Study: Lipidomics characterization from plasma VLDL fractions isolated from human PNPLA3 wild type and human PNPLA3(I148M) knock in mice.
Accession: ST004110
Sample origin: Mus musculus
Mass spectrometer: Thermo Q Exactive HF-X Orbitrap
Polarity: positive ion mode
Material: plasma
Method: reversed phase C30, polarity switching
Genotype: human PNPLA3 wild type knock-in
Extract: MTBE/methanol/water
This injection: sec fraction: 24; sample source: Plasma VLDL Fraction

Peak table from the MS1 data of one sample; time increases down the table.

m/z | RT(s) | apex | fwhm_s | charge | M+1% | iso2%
317.2082 | 1528 | 2.6e5 | 13 | - | - | -
281.2080 | 1528 | 2.6e5 | 16 | - | - | -
220.1556 | 1528 | 2.6e5 | 11 | - | - | -
201.1711 | 1528 | 2.5e5 | 29 | - | - | -
317.2444 | 1528 | 2.2e5 | 10 | - | - | -
384.2867 | 1528 | 2.2e5 | 9 | - | - | -
257.1971 | 1528 | 2.1e5 | 13 | - | - | -
303.2288 | 1528 | 1.7e5 | 12 | - | - | -
261.1457 | 1528 | 1.5e5 | 18 | - | - | -
293.2081 | 1529 | 5.5e5 | 21 | - | - | -
259.1874 | 1529 | 3.3e5 | 16 | - | - | -
333.2144 | 1529 | 2.1e5 | 8 | - | - | -
321.1780 | 1529 | 2.1e5 | 11 | - | - | -
305.2335 | 1529 | 1.9e5 | 12 | - | - | -
268.2211 | 1529 | 1.6e5 | 11 | - | - | -
204.0881 | 1530 | 1.7e5 | 11 | - | - | -
241.1769 | 1530 | 1.7e5 | 27 | - | - | -
292.1513 | 1531 | 4.7e5 | 12 | - | - | -
314.1524 | 1531 | 4.6e5 | 11 | - | - | -
240.1822 | 1531 | 3.7e5 | 23 | - | - | -
230.1612 | 1531 | 2.2e5 | 19 | - | - | -
254.1974 | 1531 | 1.9e5 | 20 | - | - | -
377.2656 | 1531 | 1.6e5 | 7 | - | - | -
262.1658 | 1531 | 1.5e5 | 24 | - | - | -
284.2076 | 1531 | 1.5e5 | 6 | - | - | -
231.1815 | 1531 | 1.4e5 | 6 | - | - | -
335.2551 | 1531 | 6.9e5 | 20 | - | - | -
311.2186 | 1531 | 5.1e5 | 21 | - | - | -
253.1406 | 1531 | 4.5e5 | 294 | - | - | -
247.1764 | 1531 | 1.6e5 | 13 | - | - | -
208.1444 | 1531 | 1.6e5 | 14 | - | - | -
307.0313 | 1531 | 1.5e5 | 74 | - | - | -
270.1921 | 1531 | 1.4e5 | 18 | - | - | -
217.1658 | 1532 | 3.4e5 | 22 | - | - | -
360.1580 | 1532 | 2.5e5 | 11 | - | - | -
257.0904 | 1532 | 1.9e5 | 26 | - | - | -
349.1728 | 1532 | 1.8e5 | 10 | - | - | -
319.1723 | 1532 | 1.5e5 | 7 | - | - | -
208.1555 | 1532 | 1.3e5 | 21 | - | - | -
275.1613 | 1533 | 3.7e5 | 24 | - | - | -
273.1920 | 1533 | 2.6e5 | 20 | - | - | -
316.1508 | 1533 | 2.6e5 | 14 | - | - | -
291.2178 | 1533 | 2.4e5 | 27 | - | - | -
383.2513 | 1533 | 1.8e5 | 13 | - | - | -
351.1887 | 1533 | 1.3e5 | 11 | - | - | -
288.1779 | 1534 | 3.8e5 | 17 | - | - | -
225.1957 | 1535 | 1.5e5 | 6 | - | - | -
225.1541 | 1536 | 1.7e5 | 14 | - | - | -
359.2151 | 1537 | 2.2e5 | 13 | - | - | -
314.1929 | 1537 | 2.2e5 | 15 | - | - | -
248.1616 | 1537 | 1.9e5 | 14 | - | - | -
225.2347 | 1537 | 1.9e5 | 4 | - | - | -
214.0499 | 1537 | 1.4e5 | 32 | - | - | -
333.2759 | 1537 | 1.4e5 | 31 | - | - | -
231.1565 | 1537 | 1.4e5 | 14 | - | - | -
225.1579 | 1538 | 4.7e5 | 14 | - | - | -
294.1670 | 1538 | 3.5e5 | 17 | - | - | -
285.2031 | 1538 | 2.5e5 | 20 | - | - | -
260.1832 | 1538 | 1.8e5 | 18 | - | - | -
261.1666 | 1538 | 1.5e5 | 10 | - | - | -
272.1833 | 1538 | 1.4e5 | 10 | - | - | -
301.1978 | 1539 | 2.1e5 | 22 | - | - | -
214.1662 | 1539 | 2.0e5 | 19 | - | - | -
367.2199 | 1539 | 2.0e5 | 22 | - | - | -
274.1657 | 1539 | 1.6e5 | 20 | - | - | -
225.1813 | 1539 | 4.7e5 | 18 | - | - | -
212.1138 | 1540 | 1.4e5 | 25 | - | - | -
242.1611 | 1541 | 3.7e5 | 41 | - | - | -
302.1935 | 1541 | 2.9e5 | 25 | - | - | -
316.0015 | 1541 | 2.2e5 | 23 | - | - | -
287.1823 | 1542 | 5.5e5 | 26 | - | - | -
248.1505 | 1542 | 3.8e5 | 19 | - | - | -
294.1109 | 1543 | 3.7e5 | 18 | - | - | -
245.0542 | 1544 | 6.6e5 | 26 | - | - | -
247.0496 | 1544 | 2.4e5 | 30 | - | - | -
351.1283 | 1545 | 3.9e5 | 23 | - | - | -
399.2442 | 1545 | 2.2e5 | 13 | - | - | -
296.1092 | 1545 | 2.0e5 | 15 | - | - | -
227.0904 | 1546 | 4.5e5 | 19 | - | - | -
248.1056 | 1546 | 4.5e5 | 18 | - | - | -
220.0695 | 1546 | 2.8e5 | 20 | - | - | -
250.1036 | 1546 | 2.2e5 | 16 | - | - | -
353.1235 | 1546 | 1.5e5 | 25 | - | - | -
218.0713 | 1547 | 5.7e5 | 17 | - | - | -
296.9706 | 1547 | 2.7e5 | 24 | - | - | -
323.9314 | 1548 | 1.8e5 | 22 | - | - | -
223.0700 | 1553 | 6.9e5 | 46 | - | - | -
224.0679 | 1565 | 1.5e5 | 43 | - | - | -
225.0655 | 1566 | 2.9e5 | 42 | - | - | -
223.0149 | 1568 | 1.4e5 | 23 | - | - | -
573.9006 | 1574 | 4.1e5 | 6 | - | - | -
554.8698 | 1574 | 3.8e5 | 6 | - | - | -
379.0136 | 1574 | 2.6e5 | 6 | - | - | -
359.9466 | 1574 | 2.2e5 | 6 | - | - | -
550.8753 | 1574 | 1.6e5 | 7 | - | - | -
371.1698 | 1580 | 1.4e5 | 55 | - | - | -
417.1755 | 1584 | 2.0e5 | 45 | 1 | 20 | 43
228.0075 | 1621 | 5.5e5 | 5 | - | - | -
223.0149 | 1621 | 2.5e5 | 5 | - | - | -
223.9884 | 1621 | 2.1e5 | 5 | - | - | -
243.0195 | 1621 | 1.6e5 | 5 | - | - | -
227.0099 | 1621 | 1.5e5 | 95 | - | - | -
201.0083 | 1733 | 2.4e5 | 4 | - | - | -
